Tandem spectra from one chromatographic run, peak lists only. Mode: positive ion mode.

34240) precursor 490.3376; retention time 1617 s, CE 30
(59.0603;0.96) (88.1120;1.00) (182.2364;0.71) (336.0743;0.69)

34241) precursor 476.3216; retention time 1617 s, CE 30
(74.9668;0.75) (88.1118;1.00) (119.5594;0.67) (170.1539;0.67) (364.4649;0.67)

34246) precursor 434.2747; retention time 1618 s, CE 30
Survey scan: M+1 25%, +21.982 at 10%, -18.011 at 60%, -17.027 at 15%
(59.0603;1.00) (74.0962;0.77) (86.0157;0.47) (88.1121;0.64) (97.0646;0.69) (290.9770;0.50)

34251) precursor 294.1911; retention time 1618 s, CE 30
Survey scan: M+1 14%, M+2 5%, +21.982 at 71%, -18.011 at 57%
(69.7303;1.00) (77.2992;0.65) (77.6273;0.71) (87.3280;0.78) (92.6597;0.85) (119.3447;0.68) (255.0324;0.76) (267.4057;0.68)

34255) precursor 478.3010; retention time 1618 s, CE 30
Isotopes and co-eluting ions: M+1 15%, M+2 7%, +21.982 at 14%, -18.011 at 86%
(59.0603;0.84) (99.0439;1.00) (229.2614;0.78) (309.9378;0.90)

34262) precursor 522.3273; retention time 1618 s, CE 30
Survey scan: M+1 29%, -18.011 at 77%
(59.0605;0.69) (80.0293;0.42) (83.0113;0.40) (88.1119;0.83) (97.0648;1.00) (99.0447;0.44) (104.0686;0.42) (112.1167;0.45) (113.0605;0.55) (280.0562;0.41) (379.0374;0.43) (445.9006;0.52)

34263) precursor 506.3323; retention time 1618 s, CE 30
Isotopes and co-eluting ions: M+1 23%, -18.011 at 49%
(59.0606;0.35) (88.1122;1.00) (218.9573;0.28) (457.4359;0.31)

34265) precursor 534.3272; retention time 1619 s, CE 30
(59.0603;1.00) (132.8335;0.61) (178.1707;0.64) (178.8986;0.63) (198.1378;0.72)

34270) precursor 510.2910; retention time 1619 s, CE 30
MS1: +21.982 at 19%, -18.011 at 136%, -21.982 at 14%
(61.6133;0.89) (65.9664;0.96) (74.5674;0.81) (78.2752;0.85) (108.3858;1.00) (160.4580;0.93)

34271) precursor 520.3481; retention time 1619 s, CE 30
(59.0604;0.82) (78.9124;0.56) (88.1119;1.00) (123.0812;0.57)

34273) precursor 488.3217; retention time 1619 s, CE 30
(64.3974;0.42) (88.1124;1.00) (127.8341;0.52) (226.0923;0.45)

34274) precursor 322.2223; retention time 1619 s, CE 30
(57.2452;1.00) (94.1416;0.77) (111.0795;0.74) (130.3616;0.87) (313.1589;0.89)

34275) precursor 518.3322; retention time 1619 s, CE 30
(59.0603;1.00) (77.1536;0.58) (232.3572;0.68)

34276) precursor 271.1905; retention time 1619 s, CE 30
(55.9085;0.76) (68.9510;1.00) (88.3831;0.88) (113.5673;0.77)

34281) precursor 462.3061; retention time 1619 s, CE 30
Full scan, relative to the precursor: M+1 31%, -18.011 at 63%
(59.0602;0.52) (62.9013;0.43) (66.0611;0.41) (88.1122;1.00) (99.0441;0.78) (102.1271;0.69) (123.0794;0.40) (138.8900;0.41) (184.9384;0.43) (367.2393;0.45) (448.1073;0.41)

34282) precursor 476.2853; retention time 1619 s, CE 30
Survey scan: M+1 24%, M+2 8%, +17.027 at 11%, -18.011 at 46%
(59.0603;1.00) (88.1124;0.66) (112.1238;0.58) (158.1274;0.64) (286.7034;0.60)

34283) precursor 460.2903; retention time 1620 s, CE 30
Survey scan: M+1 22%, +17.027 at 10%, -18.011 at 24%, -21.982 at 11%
(59.0604;0.59) (68.0327;0.44) (88.1118;1.00) (119.0853;0.55)

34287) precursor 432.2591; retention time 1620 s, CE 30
(59.0606;0.40) (66.9616;0.33) (88.1121;1.00) (99.0444;0.40) (108.0897;0.35) (199.8668;0.32)

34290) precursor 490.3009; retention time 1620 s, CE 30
(59.0602;0.93) (88.1121;1.00) (123.0815;0.62) (218.7938;0.49) (280.9643;0.54)

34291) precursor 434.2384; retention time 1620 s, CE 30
(59.0604;0.59) (74.0964;0.44) (88.1122;1.00) (111.0807;0.36) (123.0801;0.37) (169.0854;0.45)

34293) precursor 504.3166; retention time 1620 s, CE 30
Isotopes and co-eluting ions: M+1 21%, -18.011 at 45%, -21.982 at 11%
(74.0965;0.38) (84.0154;0.31) (88.1120;1.00) (123.0810;0.39)

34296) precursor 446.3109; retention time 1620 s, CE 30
(55.9592;0.29) (75.0463;0.34) (86.9452;0.30) (88.1119;1.00) (99.0439;0.36) (102.1282;0.35) (170.8179;0.31)

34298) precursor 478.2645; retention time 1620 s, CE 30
(88.1122;1.00) (108.0744;0.84) (315.9185;0.74) (456.9139;0.89)

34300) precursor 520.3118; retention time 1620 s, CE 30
(59.0603;0.44) (88.1121;1.00) (97.0649;0.66) (99.0444;0.38) (204.1543;0.39) (327.7636;0.40)

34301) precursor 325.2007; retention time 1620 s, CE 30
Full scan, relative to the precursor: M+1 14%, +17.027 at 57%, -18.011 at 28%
(62.6700;0.82) (74.4795;0.85) (98.4542;0.94) (98.9241;0.76) (140.9264;0.77) (169.0847;1.00)

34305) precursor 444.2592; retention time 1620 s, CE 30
(88.1120;1.00) (108.9618;0.52) (112.1199;0.39) (123.0815;0.40) (147.9414;0.39)

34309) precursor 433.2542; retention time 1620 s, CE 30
(59.0603;1.00) (133.7737;0.26) (281.3149;0.23) (365.4100;0.23)

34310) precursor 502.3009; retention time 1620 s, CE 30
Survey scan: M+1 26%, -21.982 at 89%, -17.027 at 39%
(130.2804;0.88) (193.1899;0.73) (363.7484;1.00)

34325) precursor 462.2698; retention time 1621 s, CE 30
(59.0606;1.00) (88.1123;0.84) (97.0649;0.95) (115.0756;0.67) (145.0433;0.57) (196.9137;0.69) (389.2632;0.65) (427.0053;0.68)

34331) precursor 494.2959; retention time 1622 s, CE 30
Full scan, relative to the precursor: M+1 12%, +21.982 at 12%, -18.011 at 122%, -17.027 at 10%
(75.7510;1.00) (76.0620;0.85) (135.2207;0.99) (399.9159;0.96)

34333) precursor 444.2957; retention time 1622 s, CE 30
(56.2448;0.34) (56.4954;0.42) (59.0602;0.43) (83.4846;0.35) (88.1120;1.00) (101.6863;0.43) (196.8308;0.39)

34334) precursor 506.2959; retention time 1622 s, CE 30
(88.1121;1.00) (96.0800;0.67) (99.0442;0.74) (123.0799;0.97)

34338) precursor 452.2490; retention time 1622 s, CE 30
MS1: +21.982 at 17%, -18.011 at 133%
(91.0228;0.91) (132.0567;0.94) (183.1841;1.00) (240.2363;0.95)

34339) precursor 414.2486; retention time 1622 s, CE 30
(85.9544;0.81) (86.0502;0.77) (88.1121;0.88) (118.0697;0.78) (160.9966;0.76) (304.0185;1.00)

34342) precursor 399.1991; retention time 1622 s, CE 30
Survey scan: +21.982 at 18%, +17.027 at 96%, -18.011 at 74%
(54.0372;0.67) (59.0605;0.83) (88.1117;1.00) (145.9957;0.76)

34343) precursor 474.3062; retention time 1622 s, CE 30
(88.1118;1.00) (95.0391;0.29) (140.0225;0.38) (149.1384;0.34) (169.0866;0.33) (216.9327;0.37) (239.1241;0.34)

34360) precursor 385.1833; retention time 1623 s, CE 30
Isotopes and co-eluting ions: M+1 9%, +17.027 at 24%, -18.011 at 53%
(58.9623;0.51) (97.0647;1.00) (123.0411;0.62) (126.8575;0.48) (135.0638;0.48) (166.0071;0.47) (199.8831;0.43)

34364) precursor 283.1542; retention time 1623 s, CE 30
(104.9920;1.00) (139.8715;0.49) (193.8644;0.44) (209.0781;0.53)

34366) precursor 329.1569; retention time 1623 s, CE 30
(325.0219;0.65) (329.1589;1.00)

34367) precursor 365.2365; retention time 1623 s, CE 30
(85.0182;0.97) (104.9932;1.00) (204.2014;0.92) (226.0629;0.98)

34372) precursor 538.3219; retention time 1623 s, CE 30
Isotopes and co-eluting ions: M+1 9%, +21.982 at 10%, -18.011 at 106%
(58.8093;0.90) (117.8324;0.95) (125.7976;0.98) (169.3813;0.95) (330.6215;1.00)

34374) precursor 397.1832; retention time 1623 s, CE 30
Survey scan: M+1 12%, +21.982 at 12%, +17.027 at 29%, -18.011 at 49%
(58.5681;0.77) (85.8074;0.76) (95.1683;1.00) (224.9074;0.95) (340.4918;0.91)

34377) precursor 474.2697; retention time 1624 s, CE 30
(88.1119;1.00) (93.0257;0.35) (99.0436;0.54) (261.7794;0.36) (431.9531;0.36) (451.6610;0.40)

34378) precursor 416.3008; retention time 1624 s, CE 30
(50.1113;0.47) (59.0604;0.65) (61.4650;0.46) (63.7796;0.54) (67.7868;0.47) (72.2020;0.48) (76.3558;0.46) (88.1119;1.00) (113.7241;0.54) (197.7093;0.51)

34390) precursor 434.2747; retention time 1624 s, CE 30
(59.0605;0.67) (88.1120;1.00) (97.0648;0.73) (99.0439;0.74) (106.0746;0.58) (123.0815;0.58) (127.9378;0.49) (292.0388;0.61)

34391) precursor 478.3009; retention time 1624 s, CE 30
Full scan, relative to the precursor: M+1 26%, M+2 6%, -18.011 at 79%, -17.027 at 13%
(59.0605;1.00) (99.0447;0.63) (123.0802;0.72) (275.8915;0.67)

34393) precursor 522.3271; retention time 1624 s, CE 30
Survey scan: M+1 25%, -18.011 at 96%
(65.4719;0.85) (73.5540;0.93) (84.2146;0.91) (88.1115;1.00) (95.8489;0.80) (100.1205;0.70) (106.7565;0.72) (123.5675;0.79) (272.5074;0.83)

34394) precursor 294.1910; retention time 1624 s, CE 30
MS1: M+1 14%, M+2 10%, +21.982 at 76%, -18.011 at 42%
(60.8438;0.90) (63.0218;1.00) (70.3333;0.86) (105.4666;0.91) (108.1457;0.94) (147.1633;0.95)

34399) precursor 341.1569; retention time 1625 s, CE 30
(86.9699;0.81) (113.9637;0.78) (132.2476;0.80) (261.3430;0.82) (268.4533;0.84) (341.1529;1.00)

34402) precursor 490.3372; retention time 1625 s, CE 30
(59.0604;0.57) (88.1122;1.00) (101.0603;0.38) (303.3398;0.34)

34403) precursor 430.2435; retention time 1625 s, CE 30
(70.6844;0.29) (88.1120;1.00) (123.0805;0.47) (149.8468;0.38) (155.4993;0.40) (335.4955;0.30)

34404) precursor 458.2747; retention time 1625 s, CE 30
(56.2953;0.63) (59.0605;0.73) (82.0821;0.77) (88.1120;1.00) (93.3657;0.76) (97.2747;0.67) (147.3693;0.63) (264.6276;0.62)

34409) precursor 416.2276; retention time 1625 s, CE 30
(50.4362;0.75) (58.3306;0.89) (58.5761;0.81) (62.1284;0.69) (88.1119;1.00) (169.0863;0.83) (358.3044;0.89)

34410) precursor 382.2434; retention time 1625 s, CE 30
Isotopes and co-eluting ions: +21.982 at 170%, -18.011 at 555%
(53.0405;0.83) (98.5178;0.79) (112.1595;0.81) (114.0327;1.00) (125.1795;0.81)

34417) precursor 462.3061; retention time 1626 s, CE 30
(59.0603;0.62) (88.1119;1.00) (97.0642;0.53) (99.0436;0.42) (101.0593;0.36) (312.0258;0.39)

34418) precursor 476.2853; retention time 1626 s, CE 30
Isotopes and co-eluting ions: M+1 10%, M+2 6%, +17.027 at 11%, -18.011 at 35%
(59.0605;0.59) (77.8824;0.44) (88.1121;1.00) (109.0654;0.41) (110.9478;0.43) (118.9136;0.50) (158.0701;0.43) (245.7606;0.43) (262.8332;0.47)

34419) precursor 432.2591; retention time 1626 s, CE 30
(76.4530;0.18) (85.1093;0.17) (88.1118;1.00) (100.6399;0.18) (106.3350;0.17) (151.4703;0.16) (176.1006;0.20)

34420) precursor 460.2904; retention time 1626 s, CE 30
(66.0970;0.57) (66.5793;0.61) (67.6603;0.55) (88.1118;1.00) (95.1725;0.72) (119.0853;0.81) (170.7759;0.73) (225.6053;0.73)

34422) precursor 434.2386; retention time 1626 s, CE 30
(59.0605;0.63) (84.9079;0.54) (88.1118;1.00) (99.0438;0.71) (174.9631;0.60)

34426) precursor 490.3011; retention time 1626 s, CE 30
(58.2039;0.40) (59.0605;0.59) (88.1122;1.00) (88.7611;0.33) (97.0644;0.52) (128.5393;0.39)

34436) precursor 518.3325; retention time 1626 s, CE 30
(78.9858;0.42) (88.1121;1.00) (120.0490;0.48) (180.9415;0.47) (511.9654;0.43)

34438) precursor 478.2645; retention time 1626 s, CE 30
(59.0604;0.50) (88.1119;0.99) (94.0443;0.56) (97.0645;0.53) (99.0441;1.00) (157.8476;0.56) (253.7328;0.54) (263.1576;0.51) (287.0154;0.59)

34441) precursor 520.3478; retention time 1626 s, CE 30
(59.0602;1.00) (132.9679;0.90) (220.8913;1.00) (334.3572;0.95)

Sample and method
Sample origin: Caenorhabditis elegans
Instrument: Thermo Orbitrap ID-X Tribrid
Medium: NGM plates with OP50, 51 mM NaCl
Genotype: osm-8(dr170) mutant
Time: day 1 adult
Material: whole worms (day 1 adults)
Method: positive mode lipidomics, C18
This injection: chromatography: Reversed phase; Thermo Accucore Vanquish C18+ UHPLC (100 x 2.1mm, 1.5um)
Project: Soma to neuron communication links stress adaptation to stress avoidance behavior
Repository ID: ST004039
